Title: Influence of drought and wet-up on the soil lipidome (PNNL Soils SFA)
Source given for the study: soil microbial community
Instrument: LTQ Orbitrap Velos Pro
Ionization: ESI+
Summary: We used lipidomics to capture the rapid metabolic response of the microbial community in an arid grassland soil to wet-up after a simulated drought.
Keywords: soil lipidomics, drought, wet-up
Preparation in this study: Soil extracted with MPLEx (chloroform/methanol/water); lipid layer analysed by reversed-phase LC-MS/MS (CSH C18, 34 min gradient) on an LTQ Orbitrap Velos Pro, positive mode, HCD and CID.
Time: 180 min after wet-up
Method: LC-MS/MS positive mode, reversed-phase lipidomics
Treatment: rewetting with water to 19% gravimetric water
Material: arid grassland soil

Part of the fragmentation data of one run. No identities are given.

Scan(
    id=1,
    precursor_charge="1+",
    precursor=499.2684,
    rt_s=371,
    mzs=[147.0060, 153.0177, 171.0294, 299.1204, 317.1539, 335.1519, 431.2353, 463.2931, 481.2414],
    intensities=[146, 106, 74, 123, 117, 953, 40, 46, 1000]
)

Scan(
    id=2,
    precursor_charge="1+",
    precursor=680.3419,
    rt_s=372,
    mzs=[291.0130, 309.0291, 378.3424, 379.0706, 406.3818, 407.1201, 449.1408, 467.0917, 477.1889, 495.0673, 505.2114, 523.1634, 565.0803, 575.2500, 592.3045, 593.2420, 611.3976, 612.3979, 644.5346, 661.4853, 662.4546, 663.4471],
    intensities=[65, 633, 50, 185, 49, 138, 235, 236, 768, 1000, 137, 258, 726, 40, 104, 584, 35, 65, 56, 122, 480, 118]
)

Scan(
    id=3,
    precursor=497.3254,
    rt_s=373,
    mzs=[135.1166, 147.0802, 189.1269, 239.0911, 289.1430, 307.1528, 327.1957, 339.1945, 345.2055, 355.1901, 377.2462, 383.2565, 393.2415, 395.2569, 401.2687, 405.2411, 411.2523, 423.2524, 429.2628, 461.3048, 479.3152, 497.3282],
    intensities=[277, 191, 126, 428, 199, 231, 136, 171, 131, 202, 145, 129, 129, 263, 230, 190, 163, 356, 446, 706, 997, 1000]
)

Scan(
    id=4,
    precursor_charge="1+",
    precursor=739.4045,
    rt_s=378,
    mzs=[221.0471, 277.1084, 305.0793, 361.1986, 581.4041, 599.3664, 615.2541, 637.3975, 655.4254, 664.5945, 665.5282, 669.5787, 670.7095, 671.4337, 677.4022, 678.4626, 681.5102, 683.3781, 703.5460, 720.5175, 721.4664, 722.3947],
    intensities=[37, 33, 62, 343, 34, 155, 44, 115, 82, 64, 41, 43, 94, 791, 41, 45, 45, 1000, 96, 132, 763, 48]
)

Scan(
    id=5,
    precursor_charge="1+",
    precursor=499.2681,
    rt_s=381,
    mzs=[123.1039, 147.0273, 153.0286, 171.0412, 299.1474, 317.1289, 335.1688, 481.2719],
    intensities=[42, 232, 185, 106, 170, 203, 875, 1000]
)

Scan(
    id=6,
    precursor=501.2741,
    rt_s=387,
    mzs=[123.0801, 124.0835, 147.0801, 148.0834, 149.0864, 153.0906, 154.0940, 483.3069],
    intensities=[123, 68, 1000, 672, 168, 82, 45, 39]
)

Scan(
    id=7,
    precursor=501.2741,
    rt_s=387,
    mzs=[147.0300, 148.0746, 153.0303, 154.0682, 300.1809, 301.1382, 318.1635, 319.2799, 335.1983, 336.2091, 337.1823, 433.2953, 447.3861, 455.3428, 465.3384, 483.3466],
    intensities=[56, 42, 57, 32, 37, 37, 37, 45, 78, 156, 215, 56, 37, 58, 169, 1000]
)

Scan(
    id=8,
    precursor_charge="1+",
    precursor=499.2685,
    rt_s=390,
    mzs=[123.0170, 147.0258, 153.0316, 171.0293, 299.1410, 317.1578, 335.1462, 397.2574, 431.2823, 463.3820, 481.2628],
    intensities=[31, 168, 115, 56, 99, 155, 586, 31, 314, 95, 1000]
)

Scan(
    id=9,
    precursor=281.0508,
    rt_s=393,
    mzs=[165.1174, 179.1272, 225.0545, 245.2141, 246.2256, 262.2332, 263.1867, 264.1839],
    intensities=[32, 42, 95, 318, 145, 39, 1000, 364]
)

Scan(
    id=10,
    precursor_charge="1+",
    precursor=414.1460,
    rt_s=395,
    mzs=[275.0907, 288.0694, 289.0721, 290.2043, 329.2367, 339.3284, 343.1933, 344.1636, 345.1970, 346.2492, 357.3134, 358.1400, 359.1702, 367.3945, 369.2243, 377.3629, 378.3169, 385.3292, 386.2498, 395.2530, 396.2620, 397.3274],
    intensities=[44, 62, 138, 147, 77, 54, 78, 80, 109, 133, 196, 471, 69, 56, 64, 41, 57, 49, 60, 1000, 851, 137]
)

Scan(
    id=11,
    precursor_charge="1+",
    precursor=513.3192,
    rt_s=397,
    mzs=[133.1009, 135.1167, 147.0802, 251.0912, 277.1429, 287.1278, 289.1425, 293.1365, 305.1378, 307.1520, 341.1741, 343.1894, 355.1889, 359.1846, 393.2426, 411.2519, 421.2361, 427.2470, 459.2892, 477.2991, 495.3109, 513.3143],
    intensities=[336, 430, 674, 919, 500, 365, 329, 288, 489, 321, 282, 284, 279, 353, 472, 485, 393, 352, 373, 850, 868, 1000]
)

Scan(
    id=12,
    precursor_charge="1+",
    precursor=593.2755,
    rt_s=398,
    mzs=[457.2177, 465.2982, 469.2932, 473.1553, 491.2790, 507.3460, 509.3795, 521.4019, 523.4531, 524.4579, 525.3085, 533.4038, 534.2986, 535.2860, 537.2927, 547.2797, 549.3407, 557.4407, 561.3301, 574.5571, 575.3901, 576.3813],
    intensities=[79, 75, 43, 44, 39, 39, 66, 35, 43, 52, 237, 110, 45, 38, 68, 59, 53, 107, 37, 190, 1000, 138]
)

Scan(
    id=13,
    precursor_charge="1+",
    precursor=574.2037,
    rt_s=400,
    mzs=[290.3285, 291.1867, 369.2715, 447.2909, 501.2910, 502.3165, 505.3587, 514.7732, 515.4123, 516.3619, 517.2288, 518.2901, 529.3533, 537.2904, 538.4457, 546.3233, 547.2041, 555.4006, 556.3835, 557.3506],
    intensities=[35, 42, 30, 48, 107, 49, 64, 98, 1000, 558, 38, 35, 65, 55, 49, 68, 30, 447, 400, 68]
)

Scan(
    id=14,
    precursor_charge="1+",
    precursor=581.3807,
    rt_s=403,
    mzs=[355.2016, 373.2050, 389.2368, 411.2803, 427.2734, 439.2958, 441.2806, 445.3097, 457.2708, 479.3250, 493.3418, 495.3329, 497.3364, 511.4257, 512.5898, 513.3458, 523.3808, 525.2676, 537.3953, 545.3865, 562.5048, 563.3821],
    intensities=[44, 73, 60, 91, 64, 44, 56, 210, 188, 106, 49, 251, 132, 78, 117, 890, 73, 76, 43, 151, 206, 1000]
)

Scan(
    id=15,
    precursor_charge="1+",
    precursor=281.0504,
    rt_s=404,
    mzs=[165.1557, 225.0795, 245.1651, 246.1671, 262.1734, 263.1418, 264.1436],
    intensities=[34, 78, 344, 152, 32, 1000, 296]
)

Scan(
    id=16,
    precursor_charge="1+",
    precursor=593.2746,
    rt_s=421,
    mzs=[389.1943, 457.3148, 507.3904, 509.3633, 523.3246, 524.4035, 525.4291, 533.3018, 534.3272, 535.2927, 537.2319, 547.3685, 557.5079, 565.3623, 574.5237, 575.4102, 576.3663],
    intensities=[32, 32, 47, 49, 35, 44, 208, 1000, 183, 32, 66, 47, 78, 53, 130, 696, 92]
)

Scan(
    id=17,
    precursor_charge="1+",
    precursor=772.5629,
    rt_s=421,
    mzs=[95.0853, 97.1005, 109.1004, 121.1014, 137.1329, 147.1159, 161.1324, 245.2267, 263.2361, 280.2632, 281.2470, 298.2739, 299.2561, 307.1086, 363.1709, 419.2328],
    intensities=[42, 48, 36, 36, 35, 34, 35, 139, 183, 102, 132, 156, 32, 149, 1000, 359]
)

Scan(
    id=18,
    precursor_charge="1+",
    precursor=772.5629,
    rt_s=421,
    mzs=[245.2062, 263.1807, 280.2735, 281.2754, 298.2085, 419.3229, 475.3248, 704.4524, 716.3773, 736.4894, 737.4248, 754.4828, 755.4722, 772.5706],
    intensities=[39, 50, 126, 32, 612, 31, 252, 43, 33, 45, 32, 1000, 70, 112]
)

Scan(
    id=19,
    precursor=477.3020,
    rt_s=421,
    mzs=[364.2221, 365.1905, 393.3640, 419.3416, 420.2939, 421.2630, 441.2066, 459.3623, 477.3006],
    intensities=[63, 89, 32, 42, 342, 1000, 36, 224, 48]
)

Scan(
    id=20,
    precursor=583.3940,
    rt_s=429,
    mzs=[391.2443, 429.2995, 447.3479, 459.3146, 495.4051, 497.2972, 513.3748, 514.4307, 515.3647, 547.4165, 564.5195, 565.4078, 566.1115],
    intensities=[33, 50, 64, 83, 35, 162, 32, 59, 408, 55, 133, 1000, 51]
)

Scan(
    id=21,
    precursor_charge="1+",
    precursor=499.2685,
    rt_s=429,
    mzs=[147.0348, 153.0488, 171.0464, 299.1722, 317.1811, 335.1732, 431.2745, 463.3253, 481.2823],
    intensities=[134, 89, 53, 82, 128, 1000, 55, 46, 982]
)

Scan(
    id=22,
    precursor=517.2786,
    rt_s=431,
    mzs=[95.0855, 119.0871, 133.1007, 147.0801, 165.0902, 171.0565, 211.1542, 271.1912, 289.1433, 293.1358, 325.1273, 329.1729, 343.1917, 393.2252, 397.2061, 413.2297, 431.2419, 433.2425, 443.2376, 458.0472, 481.2884, 499.2994],
    intensities=[47, 59, 165, 1000, 54, 76, 52, 51, 64, 78, 48, 59, 49, 248, 71, 85, 100, 45, 112, 47, 84, 114]
)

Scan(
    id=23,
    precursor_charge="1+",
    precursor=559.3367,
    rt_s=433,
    mzs=[274.2442, 290.2963, 377.2677, 439.2542, 457.3996, 459.2630, 471.3717, 473.3791, 475.3544, 489.3361, 491.3166, 499.3459, 501.3871, 503.3384, 513.5612, 522.6519, 523.5078, 540.4304, 541.4128, 542.4541, 549.8979, 550.5753],
    intensities=[35, 40, 38, 52, 62, 38, 53, 36, 49, 50, 114, 61, 132, 84, 44, 35, 146, 213, 1000, 70, 39, 53]
)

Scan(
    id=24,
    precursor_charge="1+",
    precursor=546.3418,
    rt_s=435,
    mzs=[189.0540, 335.1688, 337.1346, 353.1724, 483.2794, 501.1896, 528.3975, 529.3586],
    intensities=[35, 63, 40, 684, 653, 1000, 77, 165]
)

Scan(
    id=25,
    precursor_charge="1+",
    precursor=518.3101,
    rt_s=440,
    mzs=[99.0895, 107.0257, 107.0585, 147.0797, 148.8658, 185.0966, 222.2757, 293.8858, 311.7824, 430.9607, 507.6152],
    intensities=[401, 370, 456, 1000, 354, 468, 396, 401, 418, 421, 484]
)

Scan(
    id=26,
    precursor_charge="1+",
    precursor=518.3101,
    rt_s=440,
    mzs=[353.1565, 462.3198, 482.3806, 483.2718, 500.3134, 501.2474],
    intensities=[126, 40, 36, 285, 413, 1000]
)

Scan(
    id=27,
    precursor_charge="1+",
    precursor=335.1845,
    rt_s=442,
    mzs=[85.0775, 93.1035, 99.0357, 107.0432, 109.0860, 111.0298, 123.0844, 135.0976, 146.9917, 153.0279, 165.0022, 171.0309, 245.1510, 249.1487, 279.1028, 299.1709, 317.1554, 318.1930],
    intensities=[111, 34, 199, 43, 78, 272, 48, 87, 1000, 830, 103, 947, 37, 43, 67, 84, 653, 32]
)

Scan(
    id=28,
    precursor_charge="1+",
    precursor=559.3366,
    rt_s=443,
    mzs=[242.1839, 272.2418, 274.2063, 355.1076, 435.2913, 439.3766, 445.3182, 457.3962, 475.3927, 487.3486, 491.3416, 499.4337, 501.3443, 502.3354, 503.2687, 513.3011, 523.3848, 531.4012, 540.3860, 541.3786, 542.4693, 549.4391],
    intensities=[47, 46, 46, 42, 32, 36, 50, 46, 50, 36, 115, 36, 83, 31, 106, 52, 140, 37, 227, 1000, 94, 34]
)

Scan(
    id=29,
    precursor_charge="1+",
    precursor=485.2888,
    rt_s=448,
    mzs=[105.0679, 123.0089, 133.0203, 139.0210, 147.0294, 153.1209, 169.0164, 187.0318, 243.1815, 279.0986, 285.1331, 291.1315, 303.1381, 315.1224, 333.1247, 335.1704, 351.1416, 417.2409, 429.3353, 449.2532, 466.3821, 467.3142],
    intensities=[74, 67, 1000, 46, 195, 60, 196, 119, 56, 61, 75, 46, 82, 61, 223, 262, 507, 140, 64, 102, 127, 811]
)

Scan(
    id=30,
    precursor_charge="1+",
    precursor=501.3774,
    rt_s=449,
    mzs=[353.2901, 371.2632, 409.3533, 427.3583, 483.3754],
    intensities=[222, 42, 853, 459, 1000]
)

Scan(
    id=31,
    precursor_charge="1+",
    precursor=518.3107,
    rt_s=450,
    mzs=[274.2691, 290.2733, 415.1707, 416.3889, 430.3443, 432.2730, 433.2451, 450.3431, 455.3872, 458.3862, 462.1320, 465.3409, 472.3087, 473.3041, 474.2831, 482.3126, 483.2688, 500.3026, 501.3008, 508.5849],
    intensities=[77, 41, 54, 38, 61, 38, 56, 116, 51, 33, 92, 41, 42, 35, 41, 172, 133, 1000, 604, 33]
)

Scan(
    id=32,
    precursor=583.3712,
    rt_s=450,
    mzs=[363.2468, 389.2079, 391.1836, 429.2562, 441.3484, 443.2645, 447.2797, 459.2924, 481.3603, 495.3406, 496.4662, 497.3407, 499.3678, 513.3383, 514.4777, 515.3339, 527.3036, 539.4836, 547.3992, 549.3905, 564.4395, 565.3838],
    intensities=[55, 46, 74, 47, 45, 83, 129, 148, 67, 59, 45, 205, 52, 85, 230, 777, 63, 41, 119, 41, 168, 1000]
)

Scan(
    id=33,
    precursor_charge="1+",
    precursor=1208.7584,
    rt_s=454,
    mzs=[663.4647, 679.5435, 850.5370, 855.4035, 988.5818, 1003.6967, 1063.1040, 1063.8138, 1081.8236, 1095.5762, 1104.6752, 1131.7769, 1140.8806, 1148.9194, 1164.8420, 1172.8612, 1176.7809, 1189.9651, 1190.8396, 1191.7656, 1200.8418, 1208.7538],
    intensities=[339, 83, 47, 59, 62, 173, 103, 699, 48, 59, 55, 186, 70, 53, 67, 88, 146, 60, 1000, 474, 49, 954]
)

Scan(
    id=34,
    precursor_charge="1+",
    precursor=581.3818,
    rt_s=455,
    mzs=[373.1482, 377.2125, 389.2058, 411.2096, 427.2428, 441.2664, 445.2180, 457.2764, 479.2773, 495.3346, 497.3336, 511.4362, 513.2972, 525.3047, 545.3641, 562.5386, 563.3911],
    intensities=[48, 50, 41, 37, 59, 295, 101, 93, 80, 114, 42, 39, 1000, 102, 55, 64, 397]
)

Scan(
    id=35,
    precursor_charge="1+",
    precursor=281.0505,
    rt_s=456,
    mzs=[161.1375, 175.0953, 179.1367, 189.0583, 193.1019, 224.9532, 235.2148, 245.1208, 246.1936, 262.1491, 263.1609, 264.1751],
    intensities=[32, 41, 34, 59, 34, 192, 35, 435, 119, 90, 1000, 267]
)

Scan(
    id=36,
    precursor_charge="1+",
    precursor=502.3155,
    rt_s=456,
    mzs=[96.9797, 116.8827, 121.0997, 123.1148, 124.0048, 138.1756, 140.0354, 140.0387, 147.1171, 179.0325, 274.8311, 290.0396, 297.2925, 299.0905, 333.9685, 363.0853, 369.2628, 370.2622, 391.0815, 454.8218, 475.2203],
    intensities=[69, 52, 68, 57, 57, 71, 47, 46, 64, 76, 66, 57, 65, 287, 65, 1000, 103, 57, 169, 54, 52]
)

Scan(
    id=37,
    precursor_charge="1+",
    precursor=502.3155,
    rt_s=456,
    mzs=[176.9919, 359.1930, 383.1965, 391.0203, 401.3218, 411.2944, 419.3161, 426.2790, 433.4232, 435.2650, 443.3858, 447.1732, 457.3607, 459.3602, 467.2790, 468.4078, 471.2275, 475.3275, 485.3373, 486.2844],
    intensities=[38, 36, 33, 75, 30, 32, 59, 79, 31, 68, 52, 138, 57, 44, 106, 46, 38, 45, 830, 1000]
)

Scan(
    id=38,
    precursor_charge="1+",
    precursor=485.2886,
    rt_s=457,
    mzs=[133.0105, 138.9750, 146.9975, 150.9723, 165.0179, 168.9895, 187.0392, 243.0910, 279.0762, 285.1684, 303.1325, 315.1115, 333.1411, 335.1365, 351.1180, 467.2365],
    intensities=[1000, 40, 124, 42, 33, 172, 67, 47, 48, 50, 46, 37, 195, 122, 452, 78]
)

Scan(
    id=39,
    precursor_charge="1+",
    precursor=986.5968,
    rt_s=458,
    mzs=[479.6815, 485.2626, 498.5508, 502.3528, 791.6934, 900.4531, 918.6371, 919.4734, 922.3204, 923.7438, 924.7654, 928.4192, 930.4706, 933.5537, 941.7125, 942.6914, 950.5983, 951.6488, 954.6812, 955.6730, 968.5085, 969.6451],
    intensities=[36, 82, 36, 47, 42, 94, 138, 59, 48, 44, 39, 92, 37, 80, 42, 101, 131, 101, 67, 46, 1000, 500]
)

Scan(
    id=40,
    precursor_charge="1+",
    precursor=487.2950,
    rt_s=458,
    mzs=[133.0287, 134.0099, 135.0345, 138.9862, 147.0137, 148.0506, 153.0561, 169.0266, 170.1037, 171.1366, 188.0857, 244.1220, 304.2117, 334.1291, 335.0930, 336.1155, 337.2107, 351.1842, 352.1611, 353.1606, 468.3838, 469.3372],
    intensities=[1000, 725, 150, 84, 101, 79, 50, 147, 72, 53, 66, 48, 49, 110, 155, 81, 81, 102, 292, 271, 257, 357]
)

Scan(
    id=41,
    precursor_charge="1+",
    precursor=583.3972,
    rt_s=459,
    mzs=[357.1855, 363.1717, 375.1903, 391.2325, 413.2731, 429.3078, 441.2895, 443.3159, 447.2985, 459.2776, 479.3137, 481.3210, 497.3628, 499.3367, 513.3714, 514.5154, 515.3360, 523.2081, 524.3236, 527.2649, 547.3322, 565.2953],
    intensities=[75, 32, 67, 60, 41, 50, 94, 54, 116, 213, 50, 34, 359, 39, 56, 93, 1000, 157, 45, 38, 93, 608]
)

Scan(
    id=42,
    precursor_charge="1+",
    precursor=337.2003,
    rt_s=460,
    mzs=[99.1146, 111.1226, 133.0503, 149.0641, 153.0640, 171.0779, 189.0627, 199.0986, 217.1900, 301.2458, 319.2389],
    intensities=[44, 57, 993, 604, 133, 529, 1000, 31, 42, 44, 194]
)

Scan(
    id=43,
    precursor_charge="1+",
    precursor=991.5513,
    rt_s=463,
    mzs=[211.0783, 251.8040, 302.3753, 365.2283, 507.2694, 798.7500, 827.1174, 887.4758, 954.4153],
    intensities=[42, 32, 30, 31, 1000, 32, 36, 32, 33]
)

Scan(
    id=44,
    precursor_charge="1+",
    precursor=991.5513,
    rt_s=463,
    mzs=[507.2598, 973.7179],
    intensities=[1000, 61]
)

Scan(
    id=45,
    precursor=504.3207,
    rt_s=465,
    mzs=[217.0755, 274.2036, 356.1844, 430.1451, 430.7793, 436.3384, 445.3180, 454.3609, 468.2957, 485.6703, 486.3864, 487.2633, 495.8594],
    intensities=[41, 33, 122, 1000, 204, 38, 41, 125, 59, 72, 275, 481, 58]
)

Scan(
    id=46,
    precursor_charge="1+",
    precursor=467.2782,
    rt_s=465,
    mzs=[133.0341, 147.0487, 213.0703, 231.0504, 279.1903, 281.2100, 285.2630, 303.1240, 319.1570, 333.1635, 449.3104],
    intensities=[1000, 75, 62, 55, 59, 39, 38, 60, 184, 178, 205]
)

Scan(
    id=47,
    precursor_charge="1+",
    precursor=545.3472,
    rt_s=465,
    mzs=[323.2229, 405.3238, 421.2268, 425.3094, 443.3452, 459.3329, 461.3184, 475.3005, 477.2829, 485.3988, 486.4159, 487.4114, 488.4463, 489.3724, 499.5080, 501.2793, 509.4605, 510.4631, 517.4218, 526.4630, 527.3770, 528.2917],
    intensities=[36, 38, 59, 59, 78, 37, 61, 53, 271, 41, 136, 67, 144, 181, 46, 76, 95, 35, 45, 174, 1000, 69]
)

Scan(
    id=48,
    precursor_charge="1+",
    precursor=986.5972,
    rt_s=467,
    mzs=[233.1226, 397.4091, 434.4046, 443.2882, 449.3075, 502.3847, 513.4631, 575.4489, 634.8255, 646.5629, 782.5480, 784.4971, 818.6548, 822.7627, 850.5541, 882.5853, 901.4066, 917.3867, 928.7418, 950.7823, 968.6292, 969.6794],
    intensities=[94, 116, 99, 130, 99, 76, 89, 86, 139, 154, 93, 100, 87, 138, 106, 107, 118, 89, 331, 326, 1000, 80]
)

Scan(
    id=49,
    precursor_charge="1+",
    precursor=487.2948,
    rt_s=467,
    mzs=[133.0510, 134.0099, 135.0102, 139.0488, 147.0164, 148.1028, 168.9967, 170.0095, 171.0380, 187.0280, 280.1355, 333.2589, 334.1312, 335.1558, 336.2709, 337.2188, 351.2018, 352.1518, 353.1313, 468.4724, 469.3179, 470.4366],
    intensities=[1000, 631, 143, 77, 94, 74, 114, 100, 60, 74, 58, 67, 91, 184, 80, 82, 82, 297, 321, 141, 231, 118]
)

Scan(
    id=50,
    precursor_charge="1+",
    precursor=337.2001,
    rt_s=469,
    mzs=[99.1026, 111.0849, 133.0687, 149.0490, 153.0496, 171.0370, 189.0475, 217.0946, 255.2208, 301.2310, 319.2649, 320.3733],
    intensities=[42, 44, 1000, 572, 95, 516, 952, 36, 34, 45, 201, 47]
)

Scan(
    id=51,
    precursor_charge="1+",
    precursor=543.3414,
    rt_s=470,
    mzs=[289.1915, 352.2198, 368.3231, 407.1471, 409.4421, 419.3127, 430.3664, 439.1148, 449.3460, 455.1869, 459.2891, 475.3549, 485.4342, 486.4125, 487.3972, 497.3834, 507.5319, 524.4647, 525.4279, 526.5170, 529.1697, 534.1762],
    intensities=[57, 112, 77, 86, 61, 85, 60, 59, 60, 71, 56, 64, 211, 1000, 671, 57, 192, 115, 969, 63, 75, 145]
)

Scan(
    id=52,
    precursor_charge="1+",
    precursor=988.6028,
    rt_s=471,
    mzs=[441.2823, 513.3334, 528.0642, 675.6447, 767.4475, 832.5550, 841.1536, 856.7629, 900.8441, 902.5615, 919.6829, 920.7842, 930.4721, 935.6495, 942.8577, 944.7014, 952.6028, 953.7859, 957.5460, 970.2363, 970.8525, 971.7072],
    intensities=[58, 64, 56, 75, 51, 82, 54, 58, 54, 75, 100, 159, 115, 101, 85, 57, 221, 212, 79, 435, 1000, 434]
)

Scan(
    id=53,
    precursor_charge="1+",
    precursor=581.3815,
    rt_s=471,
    mzs=[217.0387, 251.0884, 373.2749, 377.2090, 389.1933, 427.3493, 431.2975, 441.2859, 445.2834, 457.3159, 479.3528, 495.3582, 497.3594, 509.3330, 513.3096, 525.3383, 545.3890, 562.5833, 563.4024],
    intensities=[54, 65, 43, 40, 70, 31, 31, 184, 80, 109, 69, 116, 44, 50, 1000, 74, 61, 47, 349]
)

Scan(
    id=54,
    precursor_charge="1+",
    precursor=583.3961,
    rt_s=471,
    mzs=[291.1721, 307.1591, 357.2401, 363.2395, 375.2559, 391.2471, 413.3178, 431.3215, 441.3208, 443.3363, 447.2822, 459.3077, 481.3849, 497.3233, 513.4116, 514.5240, 515.3589, 523.2687, 527.3327, 547.4211, 564.4246, 565.4092],
    intensities=[56, 175, 54, 145, 101, 53, 48, 92, 77, 82, 110, 193, 59, 252, 75, 189, 1000, 172, 48, 85, 87, 506]
)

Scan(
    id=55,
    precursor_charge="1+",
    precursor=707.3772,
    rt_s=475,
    mzs=[463.3212, 499.2040, 513.2198, 555.3198, 567.3236, 571.3119, 581.2821, 583.2747, 593.5402, 594.4932, 605.3781, 619.3788, 621.3849, 623.4161, 637.3367, 638.5885, 639.3890, 649.4225, 651.3287, 671.5665, 688.7474, 689.5015],
    intensities=[53, 125, 55, 59, 401, 164, 157, 294, 140, 146, 310, 126, 72, 110, 88, 130, 1000, 79, 338, 81, 196, 637]
)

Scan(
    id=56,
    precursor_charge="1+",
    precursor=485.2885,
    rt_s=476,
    mzs=[133.0585, 139.0934, 147.0251, 151.0203, 153.0293, 169.0537, 187.0641, 243.1454, 279.0835, 285.1590, 303.1643, 315.1812, 333.1505, 335.2448, 351.1522, 467.3497],
    intensities=[1000, 36, 107, 52, 37, 197, 80, 35, 49, 38, 49, 41, 188, 94, 495, 100]
)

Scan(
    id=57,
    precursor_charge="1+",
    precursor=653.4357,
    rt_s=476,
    mzs=[198.9994, 341.1560, 397.2267, 417.2452, 427.3560, 499.4017, 506.3106, 527.2606, 539.2049, 565.1846, 567.3948, 569.3561, 577.3711, 584.5217, 585.4703, 595.3356, 597.3378, 617.4645, 625.4547, 634.7205, 635.4315, 636.4073],
    intensities=[62, 37, 338, 39, 37, 39, 81, 42, 47, 33, 50, 61, 123, 33, 245, 1000, 59, 91, 67, 141, 779, 69]
)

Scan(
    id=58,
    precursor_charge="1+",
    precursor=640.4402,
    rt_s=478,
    mzs=[181.1353, 199.0881, 341.2561, 379.2542, 397.2558, 415.2210, 539.3615, 577.3672, 595.3953, 622.4310],
    intensities=[32, 274, 40, 87, 1000, 53, 65, 144, 998, 67]
)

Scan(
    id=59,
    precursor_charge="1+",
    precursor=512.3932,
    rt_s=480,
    mzs=[195.0681, 211.0356, 267.1000, 326.2128, 344.2064, 464.3931, 468.4095, 476.3402, 494.3836, 495.5117, 512.3863],
    intensities=[26, 834, 404, 63, 432, 124, 148, 29, 214, 34, 1000]
)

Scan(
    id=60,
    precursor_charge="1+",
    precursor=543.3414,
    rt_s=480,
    mzs=[367.3036, 368.2872, 419.3163, 429.3640, 441.2651, 455.3828, 457.2548, 459.3428, 473.4641, 474.3710, 475.3803, 483.3118, 485.4731, 486.3774, 487.4065, 499.3132, 507.4541, 511.2003, 515.4781, 524.5281, 525.3779, 526.3221],
    intensities=[48, 41, 49, 42, 56, 37, 49, 48, 35, 34, 182, 65, 62, 146, 165, 37, 184, 34, 34, 193, 1000, 80]
)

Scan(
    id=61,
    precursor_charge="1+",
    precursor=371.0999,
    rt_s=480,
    mzs=[147.0803, 149.0447, 266.9986, 268.9775, 281.0504, 285.0089, 299.0613, 315.1582, 339.0384, 355.0693],
    intensities=[66, 52, 1000, 40, 116, 760, 44, 56, 43, 887]
)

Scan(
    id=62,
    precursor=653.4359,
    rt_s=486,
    mzs=[294.1808, 393.3997, 397.4169, 407.4525, 427.3795, 509.4373, 513.4058, 529.4437, 551.4188, 565.3015, 567.4797, 569.3627, 581.3949, 583.4756, 585.4509, 595.5244, 596.7199, 597.4173, 617.3082, 625.4628, 635.4592, 636.4387],
    intensities=[49, 51, 126, 60, 75, 40, 44, 62, 38, 76, 106, 86, 47, 55, 217, 302, 39, 61, 83, 110, 1000, 41]
)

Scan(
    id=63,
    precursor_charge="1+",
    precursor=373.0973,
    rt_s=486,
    mzs=[149.0452, 217.0859, 235.0962, 266.9987, 267.9988, 268.9958, 270.9744, 283.0478, 285.0088, 286.0090, 287.0060, 289.1411, 301.0590, 317.1389, 341.0343, 355.1884, 357.0672],
    intensities=[56, 62, 246, 243, 127, 1000, 38, 128, 188, 121, 849, 42, 43, 70, 47, 154, 778]
)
